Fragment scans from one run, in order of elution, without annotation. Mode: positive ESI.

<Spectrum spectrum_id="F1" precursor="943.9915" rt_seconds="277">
<mz_values>944.000 382.075 399.910 155.057 589.870 780.443 466.069 348.194 473.270 721.898 362.981 503.212 339.223 415.141 462.859 884.905 902.216 176.078 859.399 373.989 786.347</mz_values>
<intensity_values>100.0 19.0 16.9 15.6 14.9 13.3 11.7 11.4 10.8 10.8 8.9 8.5 7.8 7.1 6.9 6.9 6.2 4.8 4.6 4.1 3.4</intensity_values>
</Spectrum>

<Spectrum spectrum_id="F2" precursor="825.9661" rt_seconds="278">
<mz_values>825.970 582.910 245.890 97.065 331.915 175.986 319.934 674.938 287.191 266.859 335.904 471.922 583.908 763.981 376.868 241.949 501.246 785.216 246.920 263.915 581.938 397.918 505.940 711.921 377.217 490.909 265.880 435.786</mz_values>
<intensity_values>100.0 24.4 22.1 16.4 15.5 14.1 14.1 13.6 13.1 12.4 12.0 12.0 11.5 11.5 11.0 10.6 10.6 10.6 10.1 10.1 9.9 9.6 9.6 9.6 9.4 9.4 9.2 9.2</intensity_values>
</Spectrum>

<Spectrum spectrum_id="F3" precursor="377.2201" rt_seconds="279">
<mz_values>211.197 335.169 324.663 349.147 337.180 313.203 329.204 269.938 315.107 149.019</mz_values>
<intensity_values>100.0 98.3 84.7 81.3 79.7 67.8 64.4 54.2 42.4 30.5</intensity_values>
</Spectrum>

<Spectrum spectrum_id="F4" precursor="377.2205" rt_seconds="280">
<mz_values>377.219 355.190 220.927 294.180 331.210 311.195 337.212 80.947 359.157 308.111 339.149 375.191</mz_values>
<intensity_values>100.0 18.1 16.6 15.3 15.0 13.4 13.1 12.5 12.2 10.9 10.9 10.0</intensity_values>
</Spectrum>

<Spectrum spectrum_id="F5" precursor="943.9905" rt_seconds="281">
<mz_values>943.987 155.052 111.034 374.784 816.984 268.004 866.811 306.972 789.991 443.905 523.948 934.189 481.970 698.921 817.417 921.499</mz_values>
<intensity_values>100.0 19.1 13.2 11.1 9.0 8.7 6.4 5.7 5.7 5.4 5.2 5.2 4.5 4.2 3.8 2.6</intensity_values>
</Spectrum>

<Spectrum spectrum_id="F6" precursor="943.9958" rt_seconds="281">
<mz_values>944.002 423.358 441.368 231.069 383.332 189.162 581.368 424.363 600.410 215.131 309.262 414.844 275.134 311.147 529.265 810.770 205.157 481.020 713.802 790.033 341.292 268.960 593.918 547.009 605.413 273.102 615.082 798.467</mz_values>
<intensity_values>100.0 15.2 13.0 12.6 11.7 10.6 10.6 10.4 10.4 9.9 9.3 9.2 8.6 8.1 8.1 7.3 7.1 7.1 6.8 6.6 6.4 6.2 6.2 6.0 6.0 5.9 5.5 5.3</intensity_values>
</Spectrum>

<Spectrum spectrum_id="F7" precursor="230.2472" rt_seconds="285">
<mz_values>230.244 212.231 111.119 113.131 179.003 177.163 154.052 145.097 153.091 190.966</mz_values>
<intensity_values>100.0 19.1 17.7 16.2 13.9 13.6 13.0 12.5 12.2 9.9</intensity_values>
</Spectrum>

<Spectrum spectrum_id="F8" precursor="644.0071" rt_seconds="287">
<mz_values>377.090 263.142 603.032 356.145 513.816 338.780 466.814 607.957</mz_values>
<intensity_values>100.0 82.6 60.9 59.4 52.2 30.4 29.0 21.7</intensity_values>
</Spectrum>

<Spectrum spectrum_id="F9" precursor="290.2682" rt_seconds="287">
<mz_values>290.270 243.248 117.080 232.135 166.096 122.085 243.923 231.039</mz_values>
<intensity_values>100.0 20.7 11.7 11.1 10.5 8.1 7.9 2.8</intensity_values>
</Spectrum>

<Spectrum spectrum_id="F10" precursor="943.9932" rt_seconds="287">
<mz_values>943.994 662.590 714.199 837.882 897.267 697.087 262.926 390.770 253.077 439.222 751.682 861.294 784.878 864.974 909.297 925.513 698.709 930.917 933.961 921.020 618.051 726.442 697.269</mz_values>
<intensity_values>100.0 8.9 7.1 6.8 6.8 6.3 6.2 5.8 5.7 5.3 5.2 5.2 4.2 3.4 3.4 3.4 2.8 2.8 2.6 2.4 2.1 2.1 1.8</intensity_values>
</Spectrum>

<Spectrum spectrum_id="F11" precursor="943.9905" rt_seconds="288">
<mz_values>943.994 420.133 563.079 205.098 887.250 593.102 691.889 817.064 839.093 472.707 561.265 141.046 806.499 888.704 733.889 785.100 646.998</mz_values>
<intensity_values>100.0 8.7 8.1 7.6 7.3 6.6 6.1 5.0 5.0 4.9 4.7 4.6 4.0 3.8 3.1 3.1 1.7</intensity_values>
</Spectrum>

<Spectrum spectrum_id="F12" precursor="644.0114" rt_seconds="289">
<mz_values>644.007 603.007 249.013 524.227 182.080 364.151 580.956 318.208 613.166 623.880 602.067 598.782 139.044</mz_values>
<intensity_values>100.0 37.3 22.9 22.5 20.8 17.4 16.5 15.3 11.9 11.4 11.0 9.3 7.6</intensity_values>
</Spectrum>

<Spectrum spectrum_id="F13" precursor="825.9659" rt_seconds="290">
<mz_values>825.963 581.930 641.735 319.921 471.918 759.891 262.937 315.891 514.011 254.931 360.924 267.943 467.911 473.267 326.937 270.940 329.132 624.929 693.938 563.926 802.000 245.877 559.210 765.662 823.004 644.045 732.345 222.940</mz_values>
<intensity_values>100.0 15.9 15.4 13.8 13.8 12.5 11.8 10.9 10.9 10.7 10.2 9.8 9.8 9.5 9.3 9.1 9.1 9.1 9.1 8.6 7.9 7.7 7.3 7.3 7.3 6.8 6.8 6.6</intensity_values>
</Spectrum>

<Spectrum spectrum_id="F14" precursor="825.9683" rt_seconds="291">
<mz_values>825.972 469.918 693.942 386.972 166.087 264.890 355.902 266.890 358.888 205.111 543.969 744.463 465.927 503.959 210.917 357.932 581.946 402.986 452.213 292.193 447.942 642.263 472.892 631.362 341.928 810.413 263.902 415.945</mz_values>
<intensity_values>100.0 11.5 8.7 7.8 7.5 7.5 6.7 6.6 6.2 6.1 6.0 5.9 5.8 5.8 5.6 5.6 5.6 5.5 5.5 5.3 5.3 5.1 4.7 4.7 4.6 4.6 4.4 4.4</intensity_values>
</Spectrum>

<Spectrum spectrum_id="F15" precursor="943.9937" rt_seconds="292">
<mz_values>943.989 475.299 635.642 902.016 556.033 524.871 389.344 691.032 511.067 663.088 929.211</mz_values>
<intensity_values>100.0 15.5 12.5 10.9 10.0 8.8 8.2 7.7 6.9 5.4 5.4</intensity_values>
</Spectrum>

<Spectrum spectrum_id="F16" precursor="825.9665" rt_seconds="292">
<mz_values>825.966 263.899 245.878 249.139 695.989 183.943 254.923 256.928 467.929 577.919 531.363 677.974 807.050 357.916 207.107 213.118 247.891 354.249 543.879 581.940 693.935 819.125 650.907 493.130 694.947 449.914 675.935 737.892</mz_values>
<intensity_values>100.0 12.3 12.1 11.1 9.1 7.6 7.6 6.5 6.5 6.4 6.3 6.0 5.5 5.4 5.2 4.8 4.7 4.4 4.4 4.2 4.0 4.0 3.5 3.1 3.1 3.0 2.9 2.6</intensity_values>
</Spectrum>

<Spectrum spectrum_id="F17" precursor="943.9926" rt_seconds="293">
<mz_values>943.992 386.776 417.017 345.186 684.011 493.923 693.250 940.897 377.928 397.055 513.032 578.685</mz_values>
<intensity_values>100.0 11.5 10.7 9.0 9.0 8.0 8.0 5.9 5.0 4.8 4.6 4.6</intensity_values>
</Spectrum>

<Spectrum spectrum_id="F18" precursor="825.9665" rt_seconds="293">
<mz_values>825.966 245.891 236.952 516.935 582.932 286.994 306.009 331.986 466.811 823.041 245.926 358.899 767.402 259.948 349.925 526.149 260.888 448.704 469.930 419.923 355.911 811.033 561.888 679.321 470.910 449.922 819.736 653.927</mz_values>
<intensity_values>100.0 14.7 12.9 12.7 11.7 11.4 10.8 10.2 10.2 9.6 8.8 8.4 8.2 8.0 7.8 7.8 7.6 7.6 7.6 7.2 7.0 7.0 6.3 6.1 5.9 4.7 4.5 4.3</intensity_values>
</Spectrum>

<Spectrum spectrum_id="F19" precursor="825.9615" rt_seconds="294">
<mz_values>825.957 335.907 312.892 822.024 693.953 469.932 298.868 280.080 378.855 565.984 579.832 664.786 264.880 229.150 238.961 447.927 622.087 733.754 556.192 581.946 407.903 451.906 545.956 319.948 577.995 767.088 600.013 512.682</mz_values>
<intensity_values>100.0 29.8 25.2 22.0 21.0 19.7 19.3 17.7 17.7 16.4 16.1 16.1 15.7 15.1 13.8 13.1 12.5 12.5 12.1 12.1 11.8 11.8 11.8 11.5 10.8 10.8 10.2 9.2</intensity_values>
</Spectrum>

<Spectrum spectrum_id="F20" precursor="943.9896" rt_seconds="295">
<mz_values>944.000 453.116 371.142 145.048 421.329 439.016 467.189 887.413 904.186 245.193 365.107 219.038 736.977 593.268 355.168 444.203 213.157 616.388 537.484 633.387 826.953</mz_values>
<intensity_values>100.0 15.0 14.8 12.8 12.4 11.9 10.6 10.4 9.1 8.7 8.3 8.0 7.0 6.9 6.5 6.5 6.3 5.9 5.0 4.8 3.5</intensity_values>
</Spectrum>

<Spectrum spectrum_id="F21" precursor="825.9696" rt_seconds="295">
<mz_values>825.963 581.934 229.098 476.258 483.527 99.046 565.969 247.863 394.978 195.069 335.900 453.950 693.941 461.222 357.891 563.921 614.969 703.006 287.893 323.121 338.210 583.927 345.134 421.926 245.876 429.903 623.121 684.991</mz_values>
<intensity_values>100.0 25.3 20.3 20.1 19.5 18.4 18.4 15.6 15.6 14.5 14.5 14.5 14.2 13.1 12.3 12.0 12.0 11.4 10.6 10.0 9.7 9.5 9.2 8.9 8.6 8.6 8.4 8.1</intensity_values>
</Spectrum>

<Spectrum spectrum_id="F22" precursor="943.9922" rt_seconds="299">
<mz_values>943.984 427.928 922.010 260.010 483.857 534.646 218.949 657.847 883.151 538.496 888.979 279.101 584.809 845.125 330.911 381.177 928.448</mz_values>
<intensity_values>100.0 11.2 9.8 9.6 9.0 9.0 8.4 7.6 7.6 7.1 6.5 5.9 5.7 5.7 4.5 3.9 2.5</intensity_values>
</Spectrum>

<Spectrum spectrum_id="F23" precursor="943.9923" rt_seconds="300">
<mz_values>943.985 418.090 380.241 341.209 198.990 299.048 199.091 682.740 327.018 901.999 559.190 902.104 673.092 919.946 413.169 372.163 941.476</mz_values>
<intensity_values>100.0 15.3 14.6 11.2 11.1 9.4 8.1 7.6 7.2 6.7 6.4 5.9 5.7 5.7 4.9 3.0 2.2</intensity_values>
</Spectrum>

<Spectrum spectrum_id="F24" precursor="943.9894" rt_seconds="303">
<mz_values>943.985 417.362 331.162 311.997 398.026 155.064 213.102 901.989 340.188 565.345 829.366 570.827 767.473 565.805 462.031 789.968 669.719 805.541 471.078 940.791</mz_values>
<intensity_values>100.0 14.8 13.3 10.6 9.7 9.3 9.3 9.1 8.9 7.7 7.5 7.1 6.9 6.4 6.2 5.8 5.5 4.2 2.9 2.4</intensity_values>
</Spectrum>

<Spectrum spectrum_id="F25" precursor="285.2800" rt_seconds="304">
<mz_values>285.280 245.047 133.106 121.096 163.144 130.094 195.172 154.890 234.066 247.244 116.078 216.914 267.192 200.171 248.237 177.811</mz_values>
<intensity_values>100.0 35.5 31.2 29.9 29.0 28.6 23.8 21.6 21.2 21.2 20.8 19.0 17.3 15.1 13.0 11.3</intensity_values>
</Spectrum>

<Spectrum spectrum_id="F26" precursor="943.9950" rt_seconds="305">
<mz_values>944.006 161.076 401.212 643.998 704.125 642.025 376.140 735.797 872.781 459.889 876.365 908.177</mz_values>
<intensity_values>100.0 9.6 8.8 8.3 6.6 6.1 4.7 4.7 4.7 3.5 3.0 2.8</intensity_values>
</Spectrum>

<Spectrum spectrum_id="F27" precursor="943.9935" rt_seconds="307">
<mz_values>943.988 113.062 286.896 637.969 888.408 522.786 366.121 382.181 583.208 719.210 755.336 756.879 877.435 123.940 523.263 709.327 339.219 930.374 889.040 910.231 941.373 758.081 739.053 647.274 682.872 612.022</mz_values>
<intensity_values>100.0 11.0 10.7 7.1 6.1 5.8 5.3 5.0 4.9 4.9 4.9 4.9 4.9 4.6 4.6 4.6 4.5 3.9 3.8 3.8 3.7 3.3 3.1 2.7 2.7 2.0</intensity_values>
</Spectrum>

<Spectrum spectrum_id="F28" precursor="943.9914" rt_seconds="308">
<mz_values>943.978 519.126 150.995 566.113 343.014 496.271 923.306 821.278 244.301 686.980 790.806 925.975 923.133 683.300 675.026</mz_values>
<intensity_values>100.0 16.7 14.5 14.0 12.1 10.7 10.1 9.9 8.8 7.4 7.1 6.6 4.4 3.8 3.6</intensity_values>
</Spectrum>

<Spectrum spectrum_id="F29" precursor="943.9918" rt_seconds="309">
<mz_values>943.995 860.999 660.095 279.122 454.057 894.959 898.398 682.721 315.061 599.141 900.945 575.038 257.108 300.913 649.949 567.727 886.093 687.173 837.135 265.940 941.170 676.895 739.594 927.311</mz_values>
<intensity_values>100.0 10.0 9.9 9.3 9.3 8.3 8.0 6.9 6.5 6.5 6.4 6.2 5.4 5.4 4.9 4.8 4.8 4.6 4.1 3.2 3.0 2.7 1.9 1.8</intensity_values>
</Spectrum>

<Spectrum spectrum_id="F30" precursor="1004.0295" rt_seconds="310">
<mz_values>943.990 426.159 227.178 490.156 412.187 243.076 266.120 944.981 688.394 452.253 846.011 376.239 649.021 697.417 129.101 472.148 231.084 541.240 244.090 272.172 795.089 317.057 626.912 547.012 194.875 462.958 544.301 565.316</mz_values>
<intensity_values>100.0 29.7 27.3 25.7 23.3 21.7 21.7 21.7 20.0 19.0 19.0 17.0 17.0 17.0 16.3 16.0 15.7 15.7 15.0 14.7 14.7 14.0 14.0 13.7 13.3 13.3 11.7 11.7</intensity_values>
</Spectrum>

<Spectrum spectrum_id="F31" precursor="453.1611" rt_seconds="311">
<mz_values>453.163 342.031 319.107 394.223</mz_values>
<intensity_values>100.0 8.4 7.0 5.8</intensity_values>
</Spectrum>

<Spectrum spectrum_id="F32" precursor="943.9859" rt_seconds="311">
<mz_values>943.986 287.814 384.908 493.786 205.105 437.173 737.929 438.187 879.368 356.851 571.187 877.062 627.169 834.768 279.002 685.135 814.059 399.201 513.242 940.984</mz_values>
<intensity_values>100.0 16.9 14.6 14.1 12.4 12.1 11.9 11.6 10.9 9.9 9.9 9.3 9.1 8.6 8.3 7.8 7.8 7.6 7.3 6.1</intensity_values>
</Spectrum>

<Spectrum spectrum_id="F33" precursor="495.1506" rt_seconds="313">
<mz_values>437.195 438.202 439.188 439.228 415.179 303.130 475.082 438.853</mz_values>
<intensity_values>100.0 34.4 15.1 13.3 12.1 10.6 10.0 8.2</intensity_values>
</Spectrum>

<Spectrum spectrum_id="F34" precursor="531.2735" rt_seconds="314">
<mz_values>119.085 531.273 263.125 120.087 133.065 397.199 264.128 307.115 411.179 111.043 235.148 135.079 243.105 199.109 177.093 129.051 237.161 117.069 261.116 412.180 217.120 398.200 91.056 118.081 107.088 247.137 237.141 134.071</mz_values>
<intensity_values>100.0 24.0 17.0 11.5 9.2 6.0 4.1 4.0 4.0 3.4 3.4 2.7 2.2 2.2 2.0 1.8 1.6 1.5 1.5 1.4 1.4 1.3 1.3 1.3 1.3 1.3 1.2 1.1</intensity_values>
</Spectrum>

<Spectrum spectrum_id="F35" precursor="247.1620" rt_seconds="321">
<mz_values>124.085 247.160 188.059 116.982 159.049</mz_values>
<intensity_values>100.0 24.7 19.3 16.7 13.1</intensity_values>
</Spectrum>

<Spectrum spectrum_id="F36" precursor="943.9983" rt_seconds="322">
<mz_values>943.994 886.982 663.378 508.059 254.001 587.039 155.062</mz_values>
<intensity_values>100.0 10.0 9.8 8.8 7.0 7.0 6.5</intensity_values>
</Spectrum>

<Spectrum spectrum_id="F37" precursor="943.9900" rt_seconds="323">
<mz_values>943.993 156.073 395.179 888.474 940.521 315.172 843.825 762.771 647.742 548.745 227.029 768.498 808.057 763.680</mz_values>
<intensity_values>100.0 32.0 22.9 19.4 18.3 16.6 12.3 12.0 10.9 7.7 7.0 6.7 5.3 4.6</intensity_values>
</Spectrum>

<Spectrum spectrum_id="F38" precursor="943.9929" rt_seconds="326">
<mz_values>943.996 258.903 248.105 566.826 632.041 516.568 608.499 453.857 738.765 538.968 740.462 740.887 780.863 785.944 516.699 846.933 547.214 883.453</mz_values>
<intensity_values>100.0 13.2 12.1 11.3 11.3 11.1 11.1 10.6 9.5 9.2 9.2 8.4 6.6 6.6 6.3 6.3 5.8 2.9</intensity_values>
</Spectrum>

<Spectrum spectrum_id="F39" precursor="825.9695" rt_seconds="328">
<mz_values>825.963 581.941 693.927 263.893 469.926 253.104 245.897 399.139 254.251 695.971 467.908 229.921 339.908 167.911 679.010 822.037 360.888 582.906 543.916 640.884 817.230 487.949 457.172 739.442 451.896 635.068 234.965 357.915</mz_values>
<intensity_values>100.0 22.2 21.1 19.6 18.6 17.8 17.0 15.7 15.2 13.4 11.9 11.6 11.3 10.6 10.3 10.3 10.1 9.3 9.0 9.0 8.8 8.5 8.2 8.2 7.7 7.2 6.7 6.4</intensity_values>
</Spectrum>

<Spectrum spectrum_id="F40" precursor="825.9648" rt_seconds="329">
<mz_values>825.973 693.965 248.897 581.918 263.913 288.885 120.082 441.976 339.897 271.948 319.922 694.925 580.184 738.058 336.881 543.955 601.936 335.900 787.020 596.079 378.904 561.922 353.928 437.201 709.349 800.980 784.823 337.911</mz_values>
<intensity_values>100.0 24.4 19.1 19.1 16.2 14.9 14.1 13.8 13.3 13.0 13.0 13.0 12.7 12.7 11.9 11.9 11.7 11.4 11.1 10.9 10.6 10.6 10.1 9.8 9.3 9.0 8.5 8.0</intensity_values>
</Spectrum>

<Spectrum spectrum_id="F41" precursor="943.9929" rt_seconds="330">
<mz_values>943.992 372.971 632.609 881.321 552.073 546.986 396.237 745.533 272.183 561.146 639.037 411.138 561.074 922.002 767.428 817.361 217.095</mz_values>
<intensity_values>100.0 12.6 12.6 10.2 9.5 9.2 8.5 8.3 8.0 7.8 6.6 6.3 6.3 6.1 5.8 4.9 3.6</intensity_values>
</Spectrum>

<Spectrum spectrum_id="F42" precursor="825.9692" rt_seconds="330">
<mz_values>825.971 693.942 165.913 582.947 581.946 655.356 447.938 439.214 245.891 181.985 253.953 583.930 809.428 140.972 678.952 805.861 777.468 353.229 562.931 408.736 469.924 712.599 822.978 739.866 396.936 694.868 677.862 677.974</mz_values>
<intensity_values>100.0 22.8 14.5 14.1 13.8 13.6 12.5 11.2 10.7 10.3 9.6 8.3 8.3 8.0 7.8 7.8 7.6 7.4 7.4 7.1 7.1 6.7 6.7 6.5 6.2 6.2 6.0 6.0</intensity_values>
</Spectrum>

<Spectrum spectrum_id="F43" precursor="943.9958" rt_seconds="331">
<mz_values>943.992 419.174 163.037 279.906 444.860 155.070 924.020 898.070 561.046 570.863 825.331 379.030 790.276 930.626 443.244 886.305</mz_values>
<intensity_values>100.0 14.0 10.2 9.5 9.5 8.9 8.9 8.5 7.8 7.4 7.4 7.0 5.9 5.9 5.7 3.4</intensity_values>
</Spectrum>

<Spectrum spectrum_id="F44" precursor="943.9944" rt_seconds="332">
<mz_values>943.993 578.014 851.081 700.249 903.127 472.136 336.162 363.948 413.223 520.714 662.764 710.369 476.256</mz_values>
<intensity_values>100.0 11.8 11.3 9.5 9.5 8.8 7.9 6.9 6.5 6.2 5.6 5.3 2.8</intensity_values>
</Spectrum>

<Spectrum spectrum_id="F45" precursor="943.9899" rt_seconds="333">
<mz_values>943.998 609.346 285.100 374.903 251.144 882.834 431.152 814.734 941.356 257.017 661.215 879.949 903.269 740.363</mz_values>
<intensity_values>100.0 12.0 11.3 10.5 8.8 8.8 8.5 8.5 7.5 6.3 5.8 5.5 5.0 4.8</intensity_values>
</Spectrum>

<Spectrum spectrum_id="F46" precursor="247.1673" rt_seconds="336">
<mz_values>124.084 244.044 202.934 125.891</mz_values>
<intensity_values>100.0 22.4 21.5 5.1</intensity_values>
</Spectrum>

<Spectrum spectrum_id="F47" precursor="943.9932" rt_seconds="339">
<mz_values>943.990 613.048 244.098 769.036 815.944 320.836 479.042 919.906 907.503 909.924 371.155 905.013 902.269 673.350 929.990 941.124</mz_values>
<intensity_values>100.0 16.4 13.9 8.5 8.1 7.8 7.8 7.6 7.2 7.0 6.7 6.3 6.1 5.8 5.2 4.3</intensity_values>
</Spectrum>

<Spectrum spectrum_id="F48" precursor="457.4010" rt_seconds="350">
<mz_values>457.399 398.320 399.323 254.158 397.220 380.303 116.072 249.096 399.223 322.310 413.226 92.944 455.246 364.244 270.122 95.085</mz_values>
<intensity_values>100.0 11.8 8.6 7.0 5.6 5.0 4.9 4.8 4.6 3.8 3.1 2.9 2.3 2.0 1.9 1.7</intensity_values>
</Spectrum>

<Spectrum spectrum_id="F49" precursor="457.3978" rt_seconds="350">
<mz_values>457.396 441.344 88.076 398.332 398.280 455.145 116.066 399.806 263.041 367.263 394.947 437.433 332.850 400.809 415.151</mz_values>
<intensity_values>100.0 15.5 15.2 14.0 13.0 12.8 10.6 9.2 7.5 5.8 5.8 5.8 5.6 4.1 3.4</intensity_values>
</Spectrum>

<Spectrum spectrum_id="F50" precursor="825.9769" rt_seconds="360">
<mz_values>825.972 801.024 767.503 263.920 266.892 200.104 337.905 196.097 673.962 583.904 797.440 693.935 284.157 201.134 300.261 267.005 274.924 248.898 449.899 377.120 725.005 582.919 315.140 578.956 820.919 768.505 776.822 783.013</mz_values>
<intensity_values>100.0 12.2 11.9 10.5 10.0 9.7 9.5 9.2 9.2 9.0 8.8 8.2 8.0 7.8 7.8 7.1 7.0 6.8 6.8 6.6 6.6 6.3 6.1 5.8 5.8 5.6 5.6 5.6</intensity_values>
</Spectrum>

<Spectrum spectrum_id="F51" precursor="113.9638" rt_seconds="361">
<mz_values>113.963 114.091 114.364</mz_values>
<intensity_values>100.0 46.1 5.2</intensity_values>
</Spectrum>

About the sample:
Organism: Staphylococcus aureus
Mass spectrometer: maXis
Clinical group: atopic dermatitis
Material: bacterial isolate extract
Extract: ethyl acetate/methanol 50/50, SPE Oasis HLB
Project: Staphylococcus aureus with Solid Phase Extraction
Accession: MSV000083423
